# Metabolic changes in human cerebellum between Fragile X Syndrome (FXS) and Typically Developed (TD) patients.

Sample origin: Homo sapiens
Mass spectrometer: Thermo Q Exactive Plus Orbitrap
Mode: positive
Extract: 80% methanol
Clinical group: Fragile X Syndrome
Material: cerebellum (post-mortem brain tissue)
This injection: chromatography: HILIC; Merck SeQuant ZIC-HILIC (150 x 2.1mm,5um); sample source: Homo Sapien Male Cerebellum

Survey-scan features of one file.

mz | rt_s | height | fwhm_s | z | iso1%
75.056 | 496 | 2.7e4 | 19 | - | -
418.379 | 496 | 2.3e4 | 18 | - | -
265.990 | 498 | 7.2e4 | 9 | - | -
330.006 | 498 | 7.2e4 | 10 | - | -
251.036 | 498 | 7.1e4 | 12 | - | -
255.155 | 498 | 4.8e4 | 10 | - | -
441.069 | 498 | 4.6e4 | 6 | - | -
130.041 | 498 | 4.1e4 | 9 | - | -
475.007 | 498 | 4.0e4 | 9 | - | -
108.012 | 498 | 4.0e4 | 10 | - | -
351.988 | 498 | 3.9e4 | 13 | - | -
143.049 | 498 | 3.9e4 | 12 | - | -
208.133 | 498 | 3.1e4 | 29 | - | -
392.287 | 498 | 2.8e4 | 22 | - | -
136.112 | 498 | 2.6e4 | 22 | - | -
130.002 | 498 | 2.5e4 | 10 | - | -
262.961 | 498 | 2.5e4 | 12 | - | -
167.048 | 499 | 8.8e4 | 13 | - | -
171.080 | 499 | 5.7e4 | 15 | - | -
398.033 | 499 | 4.4e4 | 7 | - | -
119.090 | 499 | 2.9e4 | 13 | - | -
181.122 | 499 | 2.7e4 | 7 | - | -
136.087 | 499 | 2.5e4 | 28 | - | -
230.007 | 499 | 2.4e4 | 13 | - | -
211.169 | 499 | 2.3e4 | 10 | - | -
128.082 | 499 | 2.0e4 | 20 | - | -
222.968 | 500 | 6.7e4 | 15 | - | -
664.115 | 500 | 5.2e4 | 15 | - | -
163.978 | 500 | 4.7e4 | 15 | - | -
245.020 | 500 | 4.5e4 | 13 | - | -
380.095 | 500 | 4.0e4 | 13 | - | -
127.022 | 500 | 3.1e4 | 9 | - | -
170.129 | 500 | 2.2e4 | 18 | - | -
147.096 | 502 | 6.2e4 | 12 | - | -
334.172 | 502 | 3.6e4 | 13 | - | -
97.040 | 502 | 2.3e4 | 19 | - | -
212.084 | 503 | 7.3e4 | 19 | - | -
304.175 | 503 | 3.2e4 | 85 | - | -
155.043 | 503 | 3.2e4 | 10 | - | -
709.515 | 503 | 2.8e4 | 48 | - | -
119.957 | 503 | 2.4e4 | 15 | - | -
388.181 | 505 | 5.7e4 | 34 | - | -
360.150 | 505 | 4.1e4 | 22 | - | -
99.056 | 505 | 3.9e4 | 82 | - | -
353.207 | 505 | 2.7e4 | 64 | - | -
139.075 | 505 | 2.5e4 | 9 | - | -
160.108 | 506 | 6.7e4 | 42 | - | -
533.387 | 506 | 3.7e4 | 42 | - | -
663.452 | 506 | 2.9e4 | 25 | - | -
251.070 | 506 | 2.8e4 | 10 | - | -
155.107 | 506 | 2.7e4 | 25 | - | -
284.331 | 506 | 2.1e4 | 12 | - | -
256.916 | 508 | 4.4e4 | 16 | - | -
160.901 | 508 | 3.7e4 | 16 | - | -
201.160 | 508 | 2.8e4 | 7 | - | -
167.107 | 508 | 2.7e4 | 26 | - | -
124.076 | 508 | 2.4e4 | 12 | - | -
177.025 | 508 | 2.3e4 | 9 | - | -
214.981 | 508 | 2.3e4 | 9 | - | -
171.142 | 508 | 2.3e4 | 15 | - | -
576.465 | 508 | 2.2e4 | 10 | - | -
226.994 | 508 | 2.2e4 | 7 | - | -
162.907 | 509 | 4.7e4 | 18 | - | -
250.927 | 509 | 4.2e4 | 34 | - | -
150.991 | 509 | 4.2e4 | 225 | - | -
124.087 | 509 | 3.8e4 | 18 | - | -
213.123 | 509 | 3.3e4 | 7 | - | -
78.956 | 509 | 3.2e4 | 15 | - | -
307.948 | 509 | 2.9e4 | 16 | - | -
164.107 | 509 | 2.6e4 | 16 | - | -
153.102 | 509 | 2.0e4 | 10 | - | -
212.053 | 511 | 7.2e4 | 16 | - | -
74.100 | 511 | 5.7e4 | 16 | - | -
248.931 | 511 | 4.3e4 | 15 | - | -
88.079 | 511 | 3.8e4 | 18 | - | -
278.898 | 511 | 3.0e4 | 10 | - | -
234.035 | 511 | 2.9e4 | 7 | - | -
285.181 | 511 | 2.1e4 | 15 | - | -
685.203 | 511 | 1.9e4 | 12 | - | -
264.119 | 512 | 8.4e4 | 13 | - | -
666.131 | 512 | 3.8e4 | 19 | - | -
137.946 | 512 | 3.7e4 | 18 | - | -
82.066 | 512 | 3.4e4 | 18 | - | -
150.091 | 512 | 3.3e4 | 18 | - | -
188.092 | 512 | 2.7e4 | 20 | - | -
184.889 | 512 | 2.5e4 | 10 | - | -
309.041 | 512 | 2.5e4 | 12 | - | -
300.905 | 512 | 2.2e4 | 12 | - | -
180.138 | 512 | 1.9e4 | 7 | - | -
187.122 | 512 | 1.6e4 | 7 | - | -
104.107 | 514 | 8.9e4 | 6 | - | -
153.091 | 514 | 3.0e4 | 50 | - | -
444.331 | 514 | 2.8e4 | 23 | - | -
141.091 | 514 | 2.5e4 | 12 | - | -
224.958 | 514 | 2.3e4 | 13 | - | -
195.138 | 514 | 2.3e4 | 7 | - | -
154.913 | 514 | 2.1e4 | 7 | - | -
123.080 | 514 | 1.9e4 | 13 | - | -
74.095 | 515 | 6.3e4 | 37 | - | -
242.043 | 515 | 3.6e4 | 6 | - | -
